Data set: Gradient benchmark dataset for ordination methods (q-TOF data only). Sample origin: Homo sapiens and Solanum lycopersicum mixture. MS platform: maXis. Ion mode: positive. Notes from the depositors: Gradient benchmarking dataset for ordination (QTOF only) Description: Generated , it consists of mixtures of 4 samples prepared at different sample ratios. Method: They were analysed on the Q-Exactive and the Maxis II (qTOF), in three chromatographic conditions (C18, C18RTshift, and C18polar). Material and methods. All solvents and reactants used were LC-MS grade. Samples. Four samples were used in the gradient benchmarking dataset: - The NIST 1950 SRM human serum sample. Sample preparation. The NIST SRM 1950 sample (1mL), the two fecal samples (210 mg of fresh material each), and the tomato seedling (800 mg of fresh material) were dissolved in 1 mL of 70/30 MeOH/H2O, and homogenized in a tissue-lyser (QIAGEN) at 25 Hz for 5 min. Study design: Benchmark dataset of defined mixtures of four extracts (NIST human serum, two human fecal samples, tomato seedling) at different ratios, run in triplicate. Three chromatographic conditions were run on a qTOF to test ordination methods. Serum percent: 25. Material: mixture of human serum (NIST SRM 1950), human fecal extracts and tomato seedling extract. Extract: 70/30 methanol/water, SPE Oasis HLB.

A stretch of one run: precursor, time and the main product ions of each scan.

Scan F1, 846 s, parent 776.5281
95.0825 (2), 116.1098 (2), 161.1324 (2), 185.0399 (2), 201.0750 (2), 243.0882 (2), 309.1598 (2), 335.2603 (3), 337.2786 (2), 497.3085 (22), 498.3111 (10), 499.3112 (2), 519.2000 (2), 519.2911 (54), 520.2897 (12), 521.2415 (2), 521.3102 (3), 776.5363 (100)

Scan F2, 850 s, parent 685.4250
107.0845 (16), 112.9891 (16), 119.0829 (36), 135.1186 (40), 137.1325 (16), 295.1432 (17), 331.2588 (14), 571.4677 (57), 573.4922 (15), 575.4647 (22), 575.5065 (21), 683.4730 (17), 683.5367 (100)

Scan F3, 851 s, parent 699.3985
123.1150 (38), 149.1273 (40), 239.2461 (52), 261.2175 (49), 277.2089 (42), 281.1827 (34), 311.2585 (37), 365.2047 (32), 511.2257 (38), 573.4870 (100), 574.5099 (50), 586.4633 (44), 591.3570 (34), 697.6015 (69)

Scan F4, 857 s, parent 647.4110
92.0573 (5), 108.0864 (5), 123.0408 (6), 243.1669 (4), 307.1045 (4), 323.1802 (5), 347.1458 (6), 387.1620 (9), 423.1702 (17), 474.3741 (4), 479.2349 (40), 480.2358 (12), 481.2255 (5), 535.2945 (73), 536.2975 (37), 537.2964 (9), 591.3583 (100), 592.3596 (26), 593.3408 (8), 645.5121 (5)

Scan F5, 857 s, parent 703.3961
81.0684 (4), 108.0889 (6), 111.0806 (4), 166.1681 (5), 169.0255 (4), 181.0808 (5), 277.0600 (5), 439.2062 (5), 483.2206 (16), 575.5038 (4), 631.3186 (10), 645.3707 (8), 646.3700 (6), 655.3739 (4), 671.3837 (100), 672.3907 (31), 673.3834 (16), 685.3500 (6), 685.3965 (10), 686.4055 (9), 701.4332 (42)

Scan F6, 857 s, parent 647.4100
147.1161 (4), 403.2006 (5), 423.1759 (15), 479.2339 (53), 480.2358 (17), 481.2397 (5), 535.2957 (100), 536.2988 (35), 537.2999 (6), 591.3596 (86), 592.3629 (32), 593.3744 (5)

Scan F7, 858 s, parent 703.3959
215.1056 (5), 228.1507 (3), 293.0874 (4), 360.2399 (4), 439.1968 (5), 465.2177 (3), 481.2555 (3), 483.2281 (20), 484.2278 (4), 497.2818 (4), 549.3383 (4), 575.5138 (3), 627.3599 (3), 629.3256 (4), 631.3143 (8), 645.3654 (20), 646.3699 (8), 647.3398 (7), 655.3475 (3), 671.3831 (100), 672.3888 (45), 673.3911 (13), 685.4015 (13), 686.3967 (6), 687.4108 (3), 701.4319 (22)

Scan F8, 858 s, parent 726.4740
95.0828 (5), 119.0820 (4), 123.0795 (4), 195.1314 (6), 245.2314 (3), 363.1769 (5), 439.2069 (4), 479.2503 (3), 493.2502 (6), 495.2655 (15), 496.2585 (11), 535.2885 (14), 536.2662 (4), 551.3314 (6), 552.3349 (10), 553.3416 (4), 591.3565 (33), 592.3611 (19), 593.3541 (4), 597.4832 (6), 598.4790 (4), 599.4979 (6), 605.3587 (4), 607.3640 (3), 607.3943 (5), 608.4011 (4), 647.4227 (100), 648.4229 (47), 649.4314 (16), 663.3956 (7), 664.4344 (4), 683.4240 (7), 685.4330 (54), 686.3558 (4), 686.4401 (23), 687.4338 (7)

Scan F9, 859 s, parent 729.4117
109.0323 (8), 110.1031 (10), 184.0735 (9), 193.0925 (9), 193.1295 (8), 195.1351 (17), 313.2728 (22), 429.2867 (8), 479.2357 (10), 535.3015 (42), 536.2917 (14), 551.2803 (8), 591.2751 (8), 591.3547 (31), 592.3582 (27), 593.3539 (9), 605.3852 (9), 608.3549 (11), 647.4238 (85), 648.4238 (100), 649.4252 (19), 683.4252 (45), 684.4333 (10), 685.4407 (71), 686.4349 (50), 687.4382 (14)

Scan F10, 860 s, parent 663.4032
307.1142 (3), 363.1877 (3), 383.1344 (9), 439.1481 (3), 439.2014 (46), 440.2022 (7), 495.1760 (3), 495.2624 (100), 496.2709 (35), 497.2633 (5), 549.3138 (5), 551.3259 (62), 552.3348 (17), 553.3412 (6), 607.3524 (20), 607.3928 (26), 608.3854 (13)

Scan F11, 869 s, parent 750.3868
134.9792 (12), 198.0781 (4), 206.0595 (4), 597.4894 (10), 619.4645 (19), 620.4843 (5), 637.4740 (7), 693.3478 (6), 709.3788 (100), 710.3822 (37), 711.3766 (33), 712.3907 (14), 747.4656 (5)

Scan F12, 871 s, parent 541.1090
123.0356 (15), 167.0511 (15), 169.0556 (15), 179.1054 (12), 183.0965 (11), 198.9514 (12), 205.0834 (22), 218.1383 (15), 252.0509 (12), 253.1415 (17), 256.2632 (100), 257.2626 (28), 274.2784 (16), 282.2816 (13), 283.2669 (46), 284.2936 (26), 299.0548 (19), 301.0587 (18), 311.2948 (60)

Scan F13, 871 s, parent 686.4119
93.0718 (43), 95.0861 (58), 143.1020 (43), 195.1074 (52), 237.1080 (46), 275.2018 (44), 366.1631 (46), 575.5029 (100), 683.5298 (44), 684.5458 (64)

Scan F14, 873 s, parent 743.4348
123.1173 (5), 148.9919 (6), 183.0590 (4), 185.1356 (4), 418.2264 (5), 597.4865 (4), 619.4637 (8), 629.4822 (5), 683.4231 (9), 684.4111 (5), 702.3958 (9), 740.6165 (4), 741.4662 (14), 743.4440 (100)

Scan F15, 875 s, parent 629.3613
123.0409 (100), 179.0774 (36), 181.0855 (38), 193.0847 (42), 295.1222 (39), 295.1570 (57), 496.2581 (33), 627.5312 (41)

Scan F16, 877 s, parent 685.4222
123.0405 (80), 135.1187 (90), 151.1115 (80), 181.0794 (91), 239.2365 (69), 261.2216 (85), 325.1559 (73), 418.3452 (77), 683.4435 (67), 683.5464 (100)

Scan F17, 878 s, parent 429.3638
131.0801 (6), 133.0667 (4), 135.0800 (7), 149.0935 (13), 161.1283 (4), 163.1104 (10), 164.0861 (13), 165.0890 (100), 166.0954 (5), 175.1112 (8), 177.0920 (17), 177.1275 (8), 185.0938 (5), 191.1064 (15), 205.1199 (18), 219.1375 (5), 267.1280 (6), 427.2958 (11), 427.3338 (5), 429.3657 (6)

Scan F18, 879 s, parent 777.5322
109.0636 (7), 109.0996 (7), 127.0336 (10), 145.0484 (12), 185.0437 (9), 194.0924 (7), 243.0877 (8), 313.2788 (8), 337.2719 (8), 495.2958 (14), 496.2613 (8), 497.3093 (100), 498.3114 (40), 499.3158 (14), 521.2036 (9), 521.3065 (98), 522.3114 (36)

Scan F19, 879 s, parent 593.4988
95.0823 (9), 107.0858 (9), 121.0966 (6), 123.1169 (8), 135.1153 (5), 189.1707 (7), 193.0891 (5), 239.2335 (6), 240.2379 (8), 245.2369 (6), 257.2570 (5), 261.1200 (5), 263.2354 (10), 310.3105 (5), 313.2696 (100), 314.2795 (10), 336.3397 (5), 337.2753 (52), 338.2801 (9), 340.3380 (6), 575.5140 (10), 593.5063 (5)

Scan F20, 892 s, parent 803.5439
82.0778 (33), 123.0418 (66), 124.0456 (37), 209.0808 (35), 519.2852 (100), 520.2928 (48), 525.3586 (35)

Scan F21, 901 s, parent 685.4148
133.0764 (80), 181.0792 (75), 209.0746 (74), 309.1585 (100)

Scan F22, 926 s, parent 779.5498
146.9819 (38), 155.0616 (34), 184.0804 (51), 195.0986 (37), 221.1657 (35), 375.1546 (34), 497.3074 (100), 498.3214 (66), 523.3260 (73), 777.5583 (34)

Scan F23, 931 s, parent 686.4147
117.0694 (86), 137.0553 (100), 369.1549 (78), 575.4646 (76)

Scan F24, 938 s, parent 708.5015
134.9786 (8), 195.1039 (5), 223.0953 (8), 439.2050 (31), 440.2073 (11), 495.2638 (100), 496.2733 (26), 497.2655 (7), 519.4584 (5), 551.2661 (8), 551.3309 (81), 552.3299 (36), 553.3351 (7), 595.4631 (6), 597.4862 (8), 607.3901 (59), 608.3936 (24), 609.3991 (10), 663.4556 (36), 664.4478 (16), 665.4561 (6)

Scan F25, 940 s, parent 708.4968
134.9819 (3), 439.2020 (16), 440.2054 (3), 495.2649 (100), 496.2638 (26), 497.2729 (5), 551.2699 (5), 551.3293 (91), 552.3329 (30), 553.3351 (6), 595.4606 (4), 607.3182 (5), 607.3922 (70), 608.3921 (33), 609.4016 (6), 663.4559 (49), 664.4550 (17), 665.4649 (4)

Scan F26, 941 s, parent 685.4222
685.4328 (100)

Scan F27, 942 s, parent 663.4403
383.1418 (12), 439.2036 (48), 440.2066 (16), 495.1872 (4), 495.2647 (100), 496.2661 (32), 497.2718 (8), 551.3279 (54), 552.3319 (19), 553.3337 (5), 607.3860 (23), 608.3902 (10)

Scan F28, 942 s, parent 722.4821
439.2009 (4), 495.2654 (19), 496.2740 (6), 551.3317 (22), 552.3251 (9), 607.3955 (15), 608.3878 (8), 663.4484 (7), 685.4321 (100)

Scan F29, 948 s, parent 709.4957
383.1375 (5), 439.2057 (18), 440.1992 (5), 495.2675 (100), 496.2693 (33), 497.2769 (5), 551.3287 (90), 552.3339 (37), 553.3360 (7), 607.3904 (71), 608.3948 (31), 609.4006 (6), 663.4528 (44), 664.4606 (21), 665.4736 (4)

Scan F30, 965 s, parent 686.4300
313.0891 (1), 347.1623 (1), 505.3420 (1), 686.4385 (100)

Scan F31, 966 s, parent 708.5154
134.9831 (5), 209.0706 (4), 363.2045 (4), 383.1395 (10), 439.2002 (23), 440.2010 (6), 495.2650 (98), 496.2689 (41), 497.2720 (6), 551.3274 (100), 552.3297 (36), 553.3341 (5), 595.4683 (4), 607.3884 (82), 608.3948 (32), 609.3929 (3), 663.4537 (40), 664.3773 (3), 664.4590 (26), 665.4582 (8)

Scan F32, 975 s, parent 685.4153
179.0653 (100), 179.0989 (94), 313.1740 (95), 383.1715 (100), 410.0445 (98)

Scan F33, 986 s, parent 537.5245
256.2581 (9), 281.2933 (16), 282.2799 (100), 283.2862 (25), 284.2957 (6), 299.3062 (18), 300.3096 (7), 310.3055 (5), 311.2909 (9), 336.8000 (5), 381.7913 (4), 409.2177 (4), 535.2886 (4)

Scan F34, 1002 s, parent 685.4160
685.3006 (1), 685.4323 (100)

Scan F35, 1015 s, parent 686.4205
319.0561 (68), 684.6445 (100)
